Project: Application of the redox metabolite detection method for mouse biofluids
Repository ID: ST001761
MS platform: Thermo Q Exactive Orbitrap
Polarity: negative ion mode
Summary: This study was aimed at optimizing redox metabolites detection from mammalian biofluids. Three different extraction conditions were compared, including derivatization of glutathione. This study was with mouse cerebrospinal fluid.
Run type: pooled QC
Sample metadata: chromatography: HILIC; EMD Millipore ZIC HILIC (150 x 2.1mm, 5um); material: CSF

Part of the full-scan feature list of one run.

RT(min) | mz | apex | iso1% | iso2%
4.21 | 170.011 | 3.7e4 | - | -
4.21 | 472.917 | 2.8e4 | - | -
4.21 | 309.282 | 2.6e4 | - | -
4.21 | 533.943 | 2.5e4 | - | -
4.21 | 238.129 | 2.5e4 | - | -
4.21 | 311.298 | 2.4e4 | - | -
4.23 | 89.025 | 3.0e5 | - | -
4.23 | 166.056 | 2.0e5 | - | -
4.23 | 168.083 | 1.3e5 | - | -
4.23 | 135.946 | 1.2e5 | - | -
4.23 | 179.990 | 9.9e4 | - | -
4.23 | 134.048 | 7.8e4 | - | -
4.23 | 102.057 | 6.1e4 | - | -
4.23 | 111.021 | 4.7e4 | - | -
4.23 | 93.002 | 4.1e4 | - | -
4.23 | 305.215 | 3.7e4 | - | -
4.23 | 294.181 | 3.5e4 | - | -
4.23 | 116.080 | 3.3e4 | - | -
4.23 | 199.135 | 3.3e4 | - | -
4.23 | 454.320 | 3.3e4 | - | -
4.23 | 99.046 | 3.2e4 | - | -
4.23 | 183.973 | 3.2e4 | - | -
4.23 | 269.214 | 2.8e4 | - | -
4.23 | 72.993 | 2.7e4 | - | -
4.23 | 335.019 | 2.6e4 | - | -
4.23 | 234.970 | 2.3e4 | - | -
4.25 | 258.000 | 2.8e5 | - | -
4.25 | 395.014 | 2.5e5 | - | -
4.25 | 259.019 | 5.8e4 | - | -
4.25 | 239.203 | 4.3e4 | - | -
4.25 | 367.362 | 3.8e4 | - | -
4.26 | 87.046 | 1.6e5 | - | -
4.26 | 213.187 | 9.1e4 | - | -
4.26 | 75.009 | 7.9e4 | - | -
4.26 | 721.164 | 6.1e4 | - | -
4.26 | 225.187 | 4.6e4 | - | -
4.26 | 262.155 | 3.1e4 | - | -
4.26 | 383.970 | 3.1e4 | - | -
4.26 | 297.245 | 3.0e4 | - | -
4.26 | 490.414 | 2.7e4 | - | -
4.26 | 586.996 | 2.3e4 | - | -
4.28 | 218.105 | 8.8e4 | - | -
4.28 | 96.985 | 3.8e4 | - | -
4.28 | 187.099 | 3.7e4 | - | -
4.28 | 115.004 | 3.1e4 | - | -
4.28 | 457.946 | 3.0e4 | - | -
4.28 | 85.005 | 2.9e4 | - | -
4.28 | 103.041 | 2.7e4 | - | -
4.28 | 353.203 | 2.3e4 | - | -
4.31 | 135.031 | 2.7e5 | - | -
4.31 | 257.965 | 2.2e5 | - | -
4.31 | 153.993 | 1.8e5 | - | -
4.31 | 171.104 | 1.4e5 | - | -
4.31 | 394.919 | 1.4e5 | - | -
4.31 | 395.026 | 8.1e4 | - | -
4.31 | 584.982 | 5.2e4 | - | -
4.31 | 242.222 | 5.1e4 | - | -
4.31 | 122.025 | 4.2e4 | - | -
4.31 | 109.041 | 4.0e4 | - | -
4.31 | 257.935 | 3.8e4 | - | -
4.31 | 286.922 | 3.6e4 | - | -
4.31 | 576.920 | 3.1e4 | - | -
4.31 | 745.989 | 2.9e4 | - | -
4.31 | 127.041 | 2.8e4 | - | -
4.31 | 187.062 | 2.3e4 | - | -
4.33 | 276.018 | 7.2e4 | - | -
4.33 | 245.016 | 5.5e4 | - | -
4.33 | 306.022 | 4.8e4 | - | -
4.33 | 250.147 | 4.7e4 | - | -
4.33 | 258.922 | 4.5e4 | - | -
4.36 | 339.206 | 3.1e5 | 18 | 6
4.36 | 395.012 | 2.8e5 | - | -
4.36 | 394.925 | 2.0e5 | - | -
4.36 | 382.972 | 1.8e5 | - | -
4.36 | 395.020 | 1.7e5 | - | -
4.36 | 394.911 | 1.6e5 | - | -
4.36 | 269.253 | 1.6e5 | - | -
4.36 | 151.041 | 1.3e5 | - | -
4.36 | 231.986 | 1.2e5 | - | -
4.36 | 261.984 | 1.1e5 | - | -
4.36 | 306.972 | 1.0e5 | - | -
4.36 | 232.977 | 9.5e4 | - | -
4.36 | 257.956 | 9.3e4 | - | -
4.36 | 258.011 | 9.2e4 | - | -
4.36 | 223.032 | 8.9e4 | - | -
4.36 | 235.174 | 8.0e4 | - | -
4.36 | 239.063 | 7.8e4 | - | -
4.36 | 130.932 | 6.6e4 | - | -
4.36 | 239.206 | 5.8e4 | - | -
4.36 | 522.919 | 5.5e4 | - | -
4.36 | 259.022 | 5.3e4 | - | -
4.36 | 235.125 | 5.0e4 | - | -
4.36 | 398.962 | 5.0e4 | - | -
4.36 | 352.997 | 4.7e4 | - | -
4.36 | 308.996 | 4.3e4 | - | -
4.36 | 116.935 | 4.1e4 | - | -
4.36 | 230.986 | 4.1e4 | - | -
4.36 | 233.985 | 4.0e4 | - | -
4.36 | 257.244 | 3.7e4 | - | -
4.36 | 364.998 | 3.6e4 | - | -
4.36 | 506.957 | 3.3e4 | - | -
4.36 | 689.167 | 3.1e4 | - | -
4.36 | 532.951 | 3.1e4 | - | -
4.36 | 244.978 | 3.0e4 | - | -
4.36 | 298.919 | 2.8e4 | - | -
4.36 | 274.984 | 2.6e4 | - | -
4.36 | 465.310 | 2.5e4 | - | -
4.36 | 353.206 | 2.5e4 | - | -
4.36 | 735.186 | 2.3e4 | - | -
4.38 | 233.158 | 1.1e5 | - | -
4.38 | 312.177 | 9.1e4 | - | -
4.38 | 254.225 | 8.2e4 | - | -
4.38 | 249.154 | 7.8e4 | - | -
4.38 | 321.990 | 6.4e4 | - | -
4.38 | 372.963 | 5.1e4 | - | -
4.38 | 266.156 | 5.0e4 | - | -
4.38 | 481.980 | 3.3e4 | - | -
4.38 | 275.983 | 2.7e5 | - | -
4.38 | 308.986 | 2.4e5 | - | -
4.38 | 260.996 | 2.3e5 | 11 | 7
4.38 | 456.947 | 1.9e5 | 17 | 7
4.38 | 350.012 | 1.8e5 | 9 | -
4.38 | 237.128 | 1.4e5 | 17 | -
4.38 | 661.133 | 1.1e5 | 37 | -
4.38 | 264.165 | 1.0e5 | 14 | -
4.38 | 459.334 | 8.3e4 | - | -
4.38 | 114.937 | 8.0e4 | - | -
4.38 | 364.994 | 6.7e4 | - | -
4.38 | 242.985 | 6.4e4 | - | -
4.38 | 242.225 | 5.5e4 | - | -
4.38 | 179.057 | 4.9e4 | - | -
4.38 | 277.013 | 4.9e4 | - | -
4.38 | 137.941 | 4.7e4 | - | -
4.38 | 494.899 | 4.5e4 | - | -
4.38 | 225.190 | 4.2e4 | - | -
4.38 | 295.890 | 3.6e4 | - | -
4.38 | 309.179 | 3.3e4 | - | -
4.38 | 298.161 | 3.2e4 | - | -
4.38 | 288.921 | 2.8e4 | - | -
4.38 | 268.240 | 2.5e4 | - | -
4.38 | 299.047 | 2.4e4 | - | -
4.38 | 297.248 | 2.4e4 | - | -
4.38 | 245.986 | 2.4e4 | - | -
4.38 | 304.983 | 2.3e4 | - | -
4.38 | 321.215 | 2.3e4 | - | -
4.41 | 280.241 | 5.8e4 | - | -
4.41 | 371.072 | 5.5e4 | - | -
4.41 | 228.935 | 4.7e4 | - | -
4.41 | 319.008 | 3.7e4 | - | -
4.41 | 244.989 | 3.4e4 | - | -
4.43 | 228.209 | 8.2e4 | - | -
4.43 | 270.256 | 3.2e4 | - | -
4.43 | 76.971 | 2.9e5 | - | -
4.43 | 229.019 | 1.5e5 | - | -
4.43 | 245.019 | 1.5e5 | - | -
4.43 | 269.043 | 1.3e5 | - | -
4.43 | 267.237 | 9.8e4 | - | -
4.43 | 384.981 | 7.9e4 | - | -
4.43 | 425.996 | 6.8e4 | 21 | -
4.43 | 230.012 | 4.8e4 | - | -
4.43 | 258.925 | 4.5e4 | - | -
4.43 | 294.185 | 4.5e4 | - | -
4.43 | 152.037 | 3.0e4 | - | -
4.43 | 294.139 | 2.4e4 | - | -
4.45 | 259.973 | 9.6e4 | - | -
4.45 | 395.014 | 9.2e4 | - | -
4.45 | 257.999 | 9.0e4 | - | -
4.46 | 220.179 | 2.5e5 | - | -
4.46 | 205.161 | 8.5e4 | - | -
4.46 | 169.099 | 3.8e4 | - | -
4.46 | 92.026 | 2.8e4 | - | -
4.46 | 275.972 | 2.6e4 | - | -
4.46 | 93.019 | 2.6e4 | - | -
4.46 | 201.114 | 2.5e4 | - | -
4.46 | 249.171 | 2.2e4 | - | -
4.48 | 275.980 | 1.7e5 | - | -
4.48 | 232.974 | 5.9e4 | - | -
4.48 | 166.055 | 2.0e5 | - | -
4.48 | 101.061 | 1.8e5 | - | -
4.48 | 213.187 | 8.2e4 | - | -
4.48 | 417.953 | 6.2e4 | - | -
4.48 | 242.222 | 6.0e4 | - | -
4.48 | 227.005 | 5.4e4 | - | -
4.48 | 793.944 | 4.9e4 | - | -
4.48 | 225.187 | 4.8e4 | - | -
4.48 | 205.987 | 4.1e4 | - | -
4.48 | 432.922 | 3.4e4 | - | -
4.48 | 196.041 | 3.2e4 | - | -
4.48 | 233.981 | 3.0e4 | - | -
4.48 | 236.097 | 2.6e4 | - | -
4.48 | 321.211 | 2.3e4 | - | -
4.51 | 297.154 | 1.3e5 | - | -
4.51 | 531.945 | 1.1e5 | - | -
4.51 | 198.990 | 6.8e4 | - | -
4.51 | 283.256 | 2.3e4 | - | -
4.51 | 533.941 | 2.3e4 | - | -
4.53 | 364.990 | 1.0e5 | 18 | -
4.53 | 760.971 | 8.8e4 | 32 | -
4.53 | 340.205 | 6.9e4 | - | -
4.53 | 394.926 | 6.9e4 | - | -
